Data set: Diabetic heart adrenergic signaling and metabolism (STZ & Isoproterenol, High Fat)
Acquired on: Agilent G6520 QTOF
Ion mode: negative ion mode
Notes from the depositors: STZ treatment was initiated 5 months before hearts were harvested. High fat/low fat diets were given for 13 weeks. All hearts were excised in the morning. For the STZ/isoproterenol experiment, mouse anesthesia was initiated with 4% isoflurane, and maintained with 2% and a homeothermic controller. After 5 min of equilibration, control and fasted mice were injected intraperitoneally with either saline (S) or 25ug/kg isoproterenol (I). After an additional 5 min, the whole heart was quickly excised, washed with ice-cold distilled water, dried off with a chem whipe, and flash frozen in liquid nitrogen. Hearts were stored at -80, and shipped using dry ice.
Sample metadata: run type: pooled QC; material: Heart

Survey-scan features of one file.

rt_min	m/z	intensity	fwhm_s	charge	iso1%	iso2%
4.70	379.343	1.2e3	14	-	-	-
4.72	168.012	1.3e3	93	-	-	-
4.72	383.279	1.2e3	17	-	-	-
4.72	335.212	1.0e3	20	-	-	-
4.72	313.228	9.9e2	11	-	-	-
4.72	183.128	8.4e2	16	-	-	-
4.73	113.047	8.8e2	27	-	-	-
4.75	353.330	3.6e3	30	1	34	-
4.75	436.151	2.8e3	46	-	-	-
4.75	145.995	2.7e3	82	-	-	-
4.75	733.482	8.5e2	30	-	-	-
4.77	288.072	2.1e3	25	-	-	-
4.78	153.013	2.9e3	9	-	-	-
4.78	385.248	9.2e2	20	-	-	-
4.82	204.077	2.3e3	23	-	-	-
4.82	343.113	1.2e3	10	-	-	-
4.82	337.298	9.1e2	29	-	-	-
4.83	1033.960	1.2e3	15	-	-	-
4.83	442.123	1.1e3	47	-	-	-
4.83	944.573	8.9e2	41	-	-	-
4.85	534.472	1.5e3	50	1	35	-
4.85	361.228	1.1e3	11	-	-	-
4.85	823.524	1.0e3	52	-	-	-
4.87	112.980	1.4e3	16	-	-	-
4.87	452.124	1.1e3	53	-	-	-
4.87	375.204	8.3e2	19	-	-	-
4.88	147.038	3.4e3	24	-	-	-
4.88	195.131	3.1e3	12	-	-	-
4.88	311.275	9.8e2	8	-	-	-
4.90	819.516	1.5e3	42	-	-	-
4.90	236.096	1.3e3	4	-	-	-
4.92	269.224	1.7e3	7	-	-	-
4.92	600.217	1.2e3	12	-	-	-
4.92	805.517	1.2e3	27	-	-	-
4.92	224.158	8.4e2	22	-	-	-
4.93	251.189	1.2e3	9	-	-	-
4.95	817.514	4.0e3	40	-	-	-
4.95	237.141	2.2e3	16	-	-	-
4.95	814.516	1.4e3	34	-	-	-
4.95	474.175	1.4e3	21	-	-	-
4.95	969.556	8.9e2	22	-	-	-
4.97	203.987	1.2e3	76	-	-	-
4.97	147.990	1.1e3	64	-	-	-
4.98	806.516	9.5e2	37	-	-	-
4.98	381.109	8.7e2	18	-	-	-
5.00	822.517	2.8e3	36	-	-	-
5.00	241.082	1.6e3	40	-	-	-
5.00	1159.961	9.7e2	144	-	-	-
5.00	221.063	9.2e2	8	-	-	-
5.00	337.224	9.1e2	16	-	-	-
5.00	886.580	8.3e2	47	-	-	-
5.02	759.496	1.4e3	39	-	-	-
5.02	183.129	1.0e3	8	-	-	-
5.03	341.065	3.1e3	66	-	-	-
5.03	793.531	2.9e3	71	-	-	-
5.03	267.155	1.6e3	14	-	-	-
5.03	220.138	1.4e3	16	-	-	-
5.03	642.535	1.1e3	12	-	-	-
5.03	571.453	1.0e3	40	-	-	-
5.05	818.511	3.4e3	44	-	-	-
5.05	393.360	1.3e3	40	-	-	-
5.05	850.500	1.2e3	25	-	-	-
5.05	267.218	1.2e3	17	-	-	-
5.05	885.583	1.1e3	51	-	-	-
5.05	251.191	8.9e2	10	-	-	-
5.07	271.218	4.2e3	25	1	23	-
5.07	1051.036	1.9e3	62	-	-	-
5.07	365.221	1.3e3	37	-	-	-
5.07	913.605	1.2e3	34	-	-	-
5.07	216.159	1.2e3	20	-	-	-
5.08	570.448	2.3e3	41	-	-	-
5.08	627.480	1.5e3	29	-	-	-
5.08	943.574	1.2e3	55	-	-	-
5.08	760.497	9.6e2	38	-	-	-
5.08	312.215	9.2e2	23	-	-	-
5.08	682.564	9.0e2	9	-	-	-
5.10	473.167	2.0e3	60	-	-	-
5.10	169.000	2.0e3	40	-	-	-
5.10	361.227	1.1e3	8	-	-	-
5.10	126.014	9.9e2	35	-	-	-
5.10	380.082	9.9e2	20	-	-	-
5.10	300.081	9.4e2	22	-	-	-
5.12	213.955	3.2e3	10	-	-	-
5.12	824.521	9.8e2	33	-	-	-
5.12	245.968	8.5e2	20	-	-	-
5.13	228.072	3.1e3	34	-	-	-
5.13	264.048	1.2e3	33	-	-	-
5.13	628.486	8.7e2	31	-	-	-
5.15	361.220	8.6e2	8	-	-	-
5.17	98.003	1.2e3	39	-	-	-
5.17	251.187	9.2e2	9	-	-	-
5.18	311.211	4.2e3	26	-	-	-
5.18	378.077	2.1e3	79	-	-	-
5.18	318.050	9.4e2	35	-	-	-
5.20	131.059	3.6e3	78	-	-	-
5.20	501.282	1.4e3	16	-	-	-
5.20	170.003	1.3e3	53	-	-	-
5.20	134.888	1.3e3	32	-	-	-
5.20	183.132	9.7e2	13	-	-	-
5.22	257.226	1.2e3	10	-	-	-
